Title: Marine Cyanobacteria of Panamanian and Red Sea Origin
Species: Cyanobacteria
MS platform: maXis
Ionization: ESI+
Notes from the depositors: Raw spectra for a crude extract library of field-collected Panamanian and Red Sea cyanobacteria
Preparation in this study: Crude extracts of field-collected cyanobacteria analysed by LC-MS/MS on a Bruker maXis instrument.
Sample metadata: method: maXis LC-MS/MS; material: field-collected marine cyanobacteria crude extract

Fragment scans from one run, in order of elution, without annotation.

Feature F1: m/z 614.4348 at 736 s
99.045=13; 137.133=17; 211.092=15; 221.079=21; 236.150=22; 372.177=32; 390.188=138; 391.188=18; 428.238=19; 429.249=13; 446.255=16; 502.314=383; 503.315=125; 504.309=32; 557.453=15; 558.382=21; 612.526=18; 614.441=999

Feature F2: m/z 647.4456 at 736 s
137.112=16; 209.115=21; 275.269=15; 279.085=20; 405.190=37; 409.216=18; 423.201=66; 424.199=29; 517.314=25; 535.001=19; 535.320=201; 536.329=57; 537.325=28; 589.563=15; 643.945=20; 645.450=25; 645.485=47; 647.452=999

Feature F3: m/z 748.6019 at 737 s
122.095=96; 128.148=59; 130.094=57; 252.223=58; 261.191=51; 403.223=42; 410.350=45; 423.367=87; 535.485=47; 667.501=47; 709.390=96; 710.390=75; 718.552=54; 744.532=84; 745.520=44; 746.501=70; 746.574=70; 748.610=999

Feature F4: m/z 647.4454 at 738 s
233.078=16; 234.151=27; 243.121=17; 311.070=21; 312.080=18; 357.348=14; 405.187=32; 406.202=15; 423.200=94; 517.312=20; 518.324=19; 535.322=205; 536.325=77; 537.331=16; 605.432=15; 644.435=19; 645.489=19; 647.451=999

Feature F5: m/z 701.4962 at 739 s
229.119=94; 236.153=104; 274.145=156; 302.135=190; 320.156=111; 321.147=167; 375.188=145; 416.204=105; 459.318=368; 460.308=92; 487.310=93; 588.354=112; 589.380=302; 590.387=92; 640.460=194; 641.452=100; 699.515=110; 701.506=999

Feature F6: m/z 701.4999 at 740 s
228.145=81; 236.149=71; 256.131=232; 302.136=90; 320.152=185; 459.320=182; 460.305=81; 474.367=90; 487.316=119; 542.364=61; 563.374=62; 588.360=71; 589.379=141; 590.383=132; 699.493=63; 699.590=71; 699.721=69; 701.508=999

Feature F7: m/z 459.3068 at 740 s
97.111=42; 139.040=66; 163.144=48; 179.039=124; 221.047=239; 222.040=76; 415.256=39; 445.369=29; 455.275=45; 456.338=65; 457.311=93; 457.339=102; 459.311=999

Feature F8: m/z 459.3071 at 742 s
165.059=14; 179.036=130; 193.060=15; 207.112=17; 221.044=186; 221.079=19; 222.048=49; 234.054=21; 247.066=16; 431.307=17; 457.337=19; 459.311=999

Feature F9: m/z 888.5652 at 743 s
475.203=78; 531.236=142; 536.242=87; 548.240=73; 549.251=367; 550.258=183; 559.237=88; 591.260=630; 592.266=174; 608.262=354; 609.270=999; 610.276=468; 611.279=153; 775.532=134; 776.533=128; 886.593=70; 886.677=74; 888.572=911

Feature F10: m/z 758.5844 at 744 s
236.150=128; 252.744=74; 259.165=77; 273.260=79; 355.125=74; 478.343=86; 480.373=95; 482.366=96; 496.364=552; 497.382=73; 498.378=384; 499.380=96; 547.540=90; 600.542=88; 730.549=100; 754.653=80; 756.576=112; 758.590=999

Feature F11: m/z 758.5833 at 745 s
117.091=107; 144.105=64; 236.151=261; 253.146=58; 353.254=62; 391.433=60; 430.350=57; 472.394=89; 479.967=56; 480.364=71; 481.395=84; 496.362=494; 497.365=129; 498.379=261; 499.386=120; 600.564=100; 756.546=106; 758.588=999

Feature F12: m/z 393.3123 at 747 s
149.020=39; 157.102=67; 159.116=46; 171.115=44; 173.093=55; 174.106=59; 183.117=74; 199.109=41; 209.130=51; 214.138=67; 224.155=68; 235.149=41; 253.159=119; 254.163=59; 268.183=437; 391.161=53; 391.188=41; 393.314=999

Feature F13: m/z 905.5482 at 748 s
257.115=114; 259.142=117; 285.118=145; 309.136=221; 321.134=222; 331.119=149; 349.123=325; 565.243=141; 567.223=164; 625.264=259; 626.216=164; 627.231=287; 790.477=114; 845.531=128; 901.590=141; 902.596=677; 903.581=454; 905.555=999

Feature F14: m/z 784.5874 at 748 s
200.127=265; 236.150=490; 260.147=265; 332.175=250; 456.364=380; 473.357=253; 475.375=256; 528.390=306; 585.441=241; 615.391=288; 639.513=336; 727.509=306; 728.533=270; 764.658=250; 781.181=633; 782.192=288; 782.587=333; 784.591=999

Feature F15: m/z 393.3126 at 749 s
97.064=35; 123.116=35; 155.086=49; 157.101=51; 171.118=53; 173.095=36; 183.116=44; 199.112=39; 214.134=36; 215.142=36; 227.145=53; 249.162=47; 253.159=184; 254.165=52; 267.177=34; 268.180=419; 269.183=115; 393.316=999

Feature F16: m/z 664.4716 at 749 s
127.070=75; 218.117=74; 234.147=82; 278.141=155; 290.208=166; 305.198=79; 306.166=74; 372.258=89; 381.198=83; 396.235=104; 438.239=92; 439.205=74; 489.332=87; 552.351=287; 553.354=83; 661.463=167; 662.493=279; 664.477=999

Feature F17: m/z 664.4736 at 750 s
278.137=255; 290.209=145; 310.273=132; 316.184=142; 334.198=189; 336.211=128; 380.205=171; 440.229=166; 450.289=135; 492.331=216; 510.334=150; 550.369=215; 552.353=360; 553.357=174; 661.449=240; 661.477=194; 662.491=589; 664.477=999

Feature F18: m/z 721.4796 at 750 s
221.077=108; 249.078=89; 250.089=95; 257.107=84; 267.085=235; 285.096=178; 378.297=83; 380.319=155; 381.318=122; 391.288=85; 550.344=92; 605.405=129; 607.352=98; 661.460=101; 718.477=110; 719.464=416; 719.626=305; 721.482=999

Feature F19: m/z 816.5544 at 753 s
231.102=150; 259.097=143; 265.107=143; 277.108=132; 283.117=185; 287.096=129; 305.105=145; 306.103=171; 323.115=427; 379.173=139; 753.539=143; 756.533=177; 757.542=144; 759.503=306; 760.496=156; 813.558=412; 814.559=266; 816.562=999

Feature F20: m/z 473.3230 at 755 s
179.036=85; 179.064=25; 180.037=20; 193.040=17; 208.031=19; 221.044=214; 222.042=38; 471.325=66; 471.396=28; 473.326=999

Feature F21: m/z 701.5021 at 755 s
166.099=81; 261.167=57; 306.136=100; 320.164=77; 375.190=83; 376.177=69; 459.315=141; 477.258=74; 487.309=72; 488.297=77; 589.380=131; 594.398=71; 682.560=66; 698.501=59; 698.599=73; 698.987=62; 699.498=106; 701.508=999

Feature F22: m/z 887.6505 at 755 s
392.169=74; 429.364=65; 503.238=73; 548.240=67; 549.250=99; 550.251=130; 559.242=67; 591.258=100; 593.257=119; 608.259=153; 609.272=334; 610.266=216; 775.518=62; 776.535=105; 777.530=83; 885.575=117; 885.652=85; 887.657=999

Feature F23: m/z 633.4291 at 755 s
409.179=71; 465.232=39; 521.298=101; 522.310=60; 523.323=43; 618.661=52; 630.481=49; 631.460=117; 633.430=999

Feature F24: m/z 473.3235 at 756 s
177.010=32; 179.035=119; 221.042=242; 222.045=22; 470.386=32; 471.330=91; 471.383=25; 473.326=999

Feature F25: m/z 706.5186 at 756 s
168.125=94; 268.175=101; 278.140=149; 280.157=117; 306.131=213; 316.120=106; 324.140=164; 334.130=121; 400.206=109; 418.268=127; 436.271=196; 474.373=170; 482.272=160; 483.287=99; 594.390=314; 702.513=150; 703.511=121; 706.526=999

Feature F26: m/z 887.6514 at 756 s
214.158=55; 349.232=56; 399.255=55; 531.235=132; 539.236=70; 548.243=61; 549.258=69; 550.252=91; 559.233=56; 591.265=109; 592.255=57; 608.255=206; 609.270=349; 611.276=69; 775.535=168; 776.529=53; 885.578=92; 887.655=999

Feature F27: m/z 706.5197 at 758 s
161.108=106; 236.145=99; 279.083=113; 306.135=107; 311.719=100; 324.136=122; 370.151=213; 401.261=106; 418.260=207; 433.310=128; 438.285=97; 465.297=91; 474.378=213; 482.273=286; 548.387=129; 594.402=138; 595.416=109; 706.525=999

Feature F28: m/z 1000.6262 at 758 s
293.170=73; 334.196=65; 335.248=56; 355.068=66; 358.175=57; 371.089=70; 380.188=81; 444.199=158; 445.207=87; 495.361=62; 829.495=57; 880.590=59; 940.612=167; 941.608=67; 997.499=75; 997.667=72; 998.672=117; 1000.635=999

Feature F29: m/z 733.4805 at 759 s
207.101=51; 235.095=45; 236.148=41; 251.088=67; 261.080=39; 279.086=140; 297.095=46; 449.212=57; 505.273=40; 509.232=34; 561.341=81; 621.363=144; 622.367=65; 673.462=184; 674.469=48; 730.516=75; 731.522=50; 733.486=999

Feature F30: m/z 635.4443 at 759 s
68.892=32; 283.316=26; 323.254=33; 353.134=18; 353.242=18; 393.185=22; 396.388=23; 409.191=55; 411.199=67; 467.258=28; 521.308=45; 522.306=58; 523.326=107; 524.327=84; 579.389=26; 633.433=450; 633.708=19; 635.450=999

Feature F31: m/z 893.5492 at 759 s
179.115=85; 291.217=97; 305.104=88; 351.123=85; 391.092=90; 425.164=88; 539.241=999; 540.242=381; 541.255=107; 548.332=92; 601.439=87; 605.383=125; 889.662=192; 890.601=122; 890.662=141; 890.951=92; 891.649=90; 893.553=603

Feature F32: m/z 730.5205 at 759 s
207.103=211; 233.082=201; 235.096=263; 251.090=161; 279.087=999; 280.093=133; 297.097=260; 298.095=140; 449.211=202; 474.376=144; 561.340=233; 617.405=184; 621.358=256; 622.362=137; 673.463=769; 674.467=260; 728.507=315; 730.521=569

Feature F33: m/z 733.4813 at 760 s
207.102=54; 217.085=43; 233.078=83; 235.097=55; 251.087=47; 261.075=35; 279.086=203; 280.092=43; 297.098=80; 561.340=95; 562.341=61; 617.404=31; 621.361=60; 673.463=151; 674.466=80; 730.521=62; 731.522=47; 733.486=999

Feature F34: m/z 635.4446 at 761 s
108.080=47; 127.074=51; 211.100=75; 217.776=48; 311.178=52; 311.285=36; 347.126=38; 393.189=36; 409.190=89; 411.202=55; 521.302=65; 522.312=86; 523.322=272; 524.323=54; 572.540=52; 632.432=72; 633.439=739; 635.448=999

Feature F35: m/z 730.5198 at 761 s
207.100=411; 217.086=127; 233.081=180; 235.097=298; 251.094=264; 261.078=154; 279.086=999; 280.088=137; 297.098=383; 505.279=134; 561.338=508; 562.339=220; 621.362=354; 673.462=688; 674.460=281; 727.510=153; 728.514=144; 730.524=544

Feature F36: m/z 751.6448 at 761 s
116.070=107; 182.078=88; 228.089=113; 229.082=97; 246.094=89; 340.206=90; 380.313=87; 506.344=108; 516.421=87; 636.408=130; 688.517=174; 689.516=150; 747.602=84; 748.530=999; 748.605=428; 749.532=761; 749.610=511; 751.641=575

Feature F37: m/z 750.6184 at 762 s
200.091=113; 217.107=119; 228.090=98; 229.075=119; 340.213=102; 442.275=91; 446.328=90; 554.407=119; 576.389=178; 636.396=108; 688.513=234; 689.505=103; 689.542=128; 709.384=114; 747.534=142; 748.535=999; 748.605=707; 750.623=793

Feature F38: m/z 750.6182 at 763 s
217.106=68; 228.086=78; 265.097=69; 340.238=77; 380.318=134; 381.314=72; 423.210=69; 442.280=92; 448.120=70; 506.337=130; 688.514=116; 689.520=171; 709.386=69; 711.374=71; 747.512=150; 748.536=670; 748.607=451; 750.626=999

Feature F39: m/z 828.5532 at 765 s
122.094=85; 260.167=84; 288.156=109; 302.179=108; 316.156=77; 328.150=94; 334.162=288; 346.165=75; 356.148=133; 374.159=154; 392.170=84; 716.436=111; 717.453=90; 718.444=97; 768.542=259; 770.555=117; 771.566=110; 828.561=999

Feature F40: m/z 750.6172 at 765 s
205.148=54; 208.138=68; 228.082=70; 380.315=91; 398.334=67; 409.355=61; 412.174=66; 471.393=101; 621.424=86; 709.388=86; 713.386=68; 746.598=66; 747.500=148; 747.589=68; 747.670=65; 748.528=195; 748.606=352; 750.624=999

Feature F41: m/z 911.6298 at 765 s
326.170=502; 332.185=915; 333.094=515; 354.179=484; 358.168=670; 360.183=999; 372.185=706; 378.192=819; 400.175=939; 445.257=580; 559.245=484; 579.261=556; 635.284=490; 854.580=819; 856.595=903; 857.594=586; 909.616=885; 909.747=515

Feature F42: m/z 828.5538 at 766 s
295.118=96; 306.172=84; 332.152=95; 334.165=188; 335.169=102; 374.161=158; 375.165=156; 656.414=85; 658.430=85; 659.432=80; 716.439=92; 718.448=109; 719.466=111; 768.541=278; 769.540=123; 770.554=174; 771.554=101; 828.561=999

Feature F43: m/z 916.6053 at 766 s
280.171=62; 296.163=67; 321.135=60; 332.186=69; 354.167=77; 360.181=147; 378.191=89; 579.260=62; 591.259=108; 607.256=100; 639.285=61; 854.581=89; 856.591=73; 857.599=73; 912.635=80; 913.628=131; 914.598=440; 916.612=999

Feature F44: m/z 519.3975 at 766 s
153.129=85; 237.148=70; 503.305=50; 516.357=117; 517.243=85; 517.377=134; 519.400=999

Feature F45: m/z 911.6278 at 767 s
314.167=441; 333.187=362; 342.171=408; 360.179=662; 376.171=333; 378.191=466; 387.233=346; 391.277=433; 418.183=524; 591.258=470; 854.576=816; 855.579=491; 856.588=566; 857.612=354; 908.609=337; 909.584=412; 909.633=433; 911.634=999

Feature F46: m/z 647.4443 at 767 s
175.039=29; 190.126=59; 193.051=26; 211.063=55; 212.063=30; 229.069=40; 286.145=41; 287.148=30; 322.165=30; 350.161=38; 378.224=32; 423.198=95; 475.305=74; 535.322=209; 536.331=59; 587.430=43; 591.383=27; 647.451=999

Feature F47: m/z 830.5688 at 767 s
277.107=101; 288.162=142; 295.120=155; 316.155=87; 328.153=63; 334.164=169; 335.167=94; 374.162=173; 656.411=92; 717.435=63; 719.454=75; 768.537=100; 769.543=82; 770.554=148; 771.549=88; 773.521=64; 828.561=957; 830.576=999

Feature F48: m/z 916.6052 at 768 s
257.118=87; 278.139=82; 296.164=92; 305.097=114; 314.173=96; 321.133=183; 332.180=129; 360.179=145; 378.192=188; 400.178=92; 580.265=97; 607.249=145; 639.281=84; 854.567=97; 856.603=125; 857.598=120; 914.600=407; 916.613=999

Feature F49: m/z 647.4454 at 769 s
193.048=21; 213.077=10; 245.121=9; 277.168=9; 286.144=19; 363.179=9; 405.192=17; 423.199=97; 424.203=24; 461.249=19; 479.263=24; 480.262=11; 535.324=239; 536.330=72; 537.330=16; 591.386=21; 645.492=17; 647.451=999

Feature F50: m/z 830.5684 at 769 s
260.169=60; 277.104=64; 288.162=134; 295.118=116; 306.173=77; 332.145=70; 334.165=189; 335.167=53; 352.177=69; 374.162=82; 656.414=91; 718.444=74; 768.536=108; 769.541=115; 770.548=147; 771.561=81; 828.562=635; 830.575=999

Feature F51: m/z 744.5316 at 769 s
118.124=67; 122.096=178; 308.144=131; 356.157=70; 420.265=61; 460.264=61; 502.268=88; 520.284=82; 521.292=65; 581.306=75; 630.395=115; 632.403=147; 633.415=75; 634.417=73; 740.588=89; 741.684=61; 742.523=463; 744.536=999

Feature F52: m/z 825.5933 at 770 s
242.151=394; 260.165=360; 270.144=354; 288.157=999; 306.173=506; 316.158=440; 334.168=930; 477.320=367; 486.347=453; 655.381=357; 656.415=619; 658.424=380; 716.420=480; 718.448=354; 768.537=926; 770.559=890; 823.540=483; 825.599=526

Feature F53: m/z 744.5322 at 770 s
118.122=105; 122.096=270; 205.084=118; 251.092=397; 269.099=158; 280.165=79; 308.148=76; 460.255=76; 521.291=79; 575.357=189; 630.395=190; 631.399=88; 632.414=318; 633.415=81; 687.482=81; 688.480=107; 742.520=716; 744.539=999

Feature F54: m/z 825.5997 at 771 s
270.152=271; 286.144=287; 288.160=592; 316.162=304; 332.148=380; 334.166=999; 350.158=260; 352.179=472; 400.242=318; 464.292=307; 486.290=287; 656.418=388; 658.431=388; 768.534=522; 770.555=812; 823.582=310; 823.877=299; 825.591=488

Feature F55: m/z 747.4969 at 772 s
122.096=36; 205.086=158; 223.097=44; 233.081=78; 251.092=557; 252.094=73; 269.103=85; 270.107=30; 463.234=66; 575.353=125; 576.357=39; 635.375=70; 636.378=29; 687.482=118; 688.491=60; 744.536=115; 745.541=96; 747.501=999

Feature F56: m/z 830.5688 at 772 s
242.156=47; 260.162=63; 277.107=64; 288.158=87; 295.116=70; 306.168=48; 316.155=42; 334.165=140; 335.167=67; 352.174=67; 658.430=95; 659.429=62; 710.528=47; 718.445=59; 770.554=174; 771.558=81; 828.559=212; 830.574=999

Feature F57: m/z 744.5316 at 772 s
161.095=69; 205.086=276; 223.097=85; 233.082=163; 251.091=999; 252.095=116; 269.101=212; 317.170=61; 463.229=65; 575.357=224; 576.361=103; 630.401=101; 632.411=78; 635.378=154; 687.478=189; 688.490=87; 742.523=369; 744.538=513

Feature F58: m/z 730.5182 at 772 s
202.119=76; 269.097=65; 279.087=95; 294.137=222; 295.141=81; 391.281=251; 417.294=131; 423.365=77; 477.317=220; 478.324=189; 505.289=71; 619.425=87; 647.436=67; 727.507=132; 727.999=92; 728.513=111; 728.562=102; 730.522=999

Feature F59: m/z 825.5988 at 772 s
260.163=300; 270.152=233; 288.157=447; 302.185=240; 316.159=321; 332.151=426; 334.165=999; 352.174=747; 353.180=281; 374.159=366; 477.296=271; 658.424=357; 710.521=266; 769.553=307; 770.561=904; 771.557=338; 822.603=252; 825.597=654

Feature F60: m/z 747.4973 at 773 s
177.093=28; 205.086=152; 223.097=47; 233.082=84; 251.093=582; 252.096=73; 269.103=134; 403.209=29; 463.231=59; 575.358=135; 576.362=56; 635.379=54; 636.382=56; 687.482=173; 688.487=72; 744.539=120; 745.539=84; 747.504=999
